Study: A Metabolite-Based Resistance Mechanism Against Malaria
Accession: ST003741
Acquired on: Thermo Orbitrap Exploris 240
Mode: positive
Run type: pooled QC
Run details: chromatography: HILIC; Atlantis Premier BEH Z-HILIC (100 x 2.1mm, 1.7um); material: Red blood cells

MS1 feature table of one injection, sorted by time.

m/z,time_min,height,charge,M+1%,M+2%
451.1323,9.00,1.2e5,-,-,-
256.9814,9.00,7.6e4,-,-,-
320.0632,9.00,6.7e4,-,-,-
171.0294,9.00,4.9e4,-,-,-
192.9759,9.00,4.1e4,-,-,-
321.1305,9.00,3.9e4,-,-,-
547.2661,9.01,4.4e5,1,22,-
307.1096,9.01,3.4e5,1,13,-
432.1708,9.01,1.9e5,-,-,-
342.0450,9.01,1.8e5,-,-,-
264.1429,9.01,1.4e5,-,-,-
473.1143,9.01,1.3e5,-,-,-
569.2479,9.01,1.2e5,1,29,-
582.2016,9.01,1.2e5,-,-,-
323.0834,9.01,1.0e5,-,-,-
604.1835,9.01,1.0e5,-,-,-
525.2842,9.01,9.8e4,-,-,-
234.9993,9.01,8.9e4,-,-,-
286.1248,9.01,6.7e4,-,-,-
482.4043,9.01,6.3e4,-,-,-
700.3172,9.01,6.1e4,-,-,-
516.1218,9.01,5.6e4,-,-,-
234.0017,9.01,5.1e4,-,-,-
562.1620,9.01,5.1e4,-,-,-
385.0529,9.01,4.7e4,-,-,-
356.2790,9.01,4.1e4,-,-,-
149.9525,9.01,4.0e4,-,-,-
563.2399,9.01,3.8e4,-,-,-
438.1788,9.03,3.5e5,-,-,-
152.0218,9.03,2.1e5,-,-,-
192.0143,9.03,2.0e5,-,-,-
678.3352,9.03,1.1e5,-,-,-
329.0914,9.03,1.0e5,1,13,-
249.1553,9.03,1.0e5,-,-,-
454.1528,9.03,8.1e4,-,-,-
460.1608,9.03,7.4e4,-,-,-
341.0472,9.03,6.7e4,-,-,-
495.0962,9.03,5.7e4,-,-,-
301.1015,9.03,5.1e4,-,-,-
309.2267,9.03,5.0e4,-,-,-
260.0016,9.03,4.7e4,-,-,-
345.0655,9.03,4.4e4,-,-,-
512.4147,9.03,4.2e4,-,-,-
99.0551,9.03,4.2e4,-,-,-
494.8107,9.03,3.9e4,-,-,-
509.2466,9.04,2.8e5,1,19,-
358.0189,9.04,8.6e4,-,-,-
356.1957,9.04,7.8e4,-,-,-
218.1859,9.04,6.1e4,-,-,-
424.3627,9.04,5.3e4,-,-,-
134.0185,9.04,5.0e4,-,-,-
155.0555,9.04,4.5e4,-,-,-
300.0233,9.04,4.5e4,-,-,-
186.2213,9.04,4.3e4,-,-,-
336.3103,9.04,4.3e4,-,-,-
531.2285,9.04,4.2e4,-,-,-
61.0476,9.04,3.8e4,-,-,-
94.0618,9.06,2.0e5,-,-,-
378.1775,9.06,1.1e5,-,-,-
299.0255,9.06,3.7e4,-,-,-
400.1592,9.07,6.3e4,-,-,-
344.1464,9.07,5.5e4,-,-,-
125.1071,9.07,4.9e4,-,-,-
214.9595,9.07,4.3e4,-,-,-
247.1083,9.09,2.7e5,-,-,-
264.0856,9.09,4.2e4,-,-,-
425.1659,9.12,4.4e4,-,-,-
317.1451,9.12,4.1e4,-,-,-
132.1016,9.14,2.6e5,-,-,-
194.1172,9.15,4.1e5,-,-,-
114.0660,9.15,3.8e5,-,-,-
89.1071,9.15,4.7e4,-,-,-
122.0809,9.17,6.8e4,-,-,-
169.9855,9.18,1.8e5,-,-,-
185.9594,9.18,8.9e4,-,-,-
263.0822,9.20,4.4e5,-,-,-
102.0547,9.20,1.2e5,-,-,-
124.0787,9.21,2.6e5,-,-,-
74.0600,9.21,2.1e5,-,-,-
164.0291,9.21,1.5e5,-,-,-
162.1122,9.21,1.3e5,1,15,-
368.2192,9.21,9.3e4,1,21,-
352.2453,9.21,6.6e4,-,-,-
217.1292,9.21,6.1e4,-,-,-
129.0656,9.23,4.2e5,1,6,-
180.0030,9.23,8.4e4,-,-,-
217.1179,9.26,1.4e5,1,11,-
374.3008,9.26,6.3e4,-,-,-
251.1849,9.26,6.3e4,-,-,-
279.0929,9.27,4.8e4,-,-,-
305.1478,9.29,6.2e4,-,-,-
100.1119,9.31,1.5e5,-,-,-
102.1275,9.31,1.5e5,-,-,-
159.1489,9.31,6.1e4,-,-,-
226.0118,9.31,4.9e4,-,-,-
185.9884,9.31,3.9e4,-,-,-
300.2012,9.32,1.1e5,-,-,-
226.9512,9.32,7.8e4,-,-,-
118.1224,9.32,5.7e4,-,-,-
116.1068,9.34,9.6e4,-,-,-
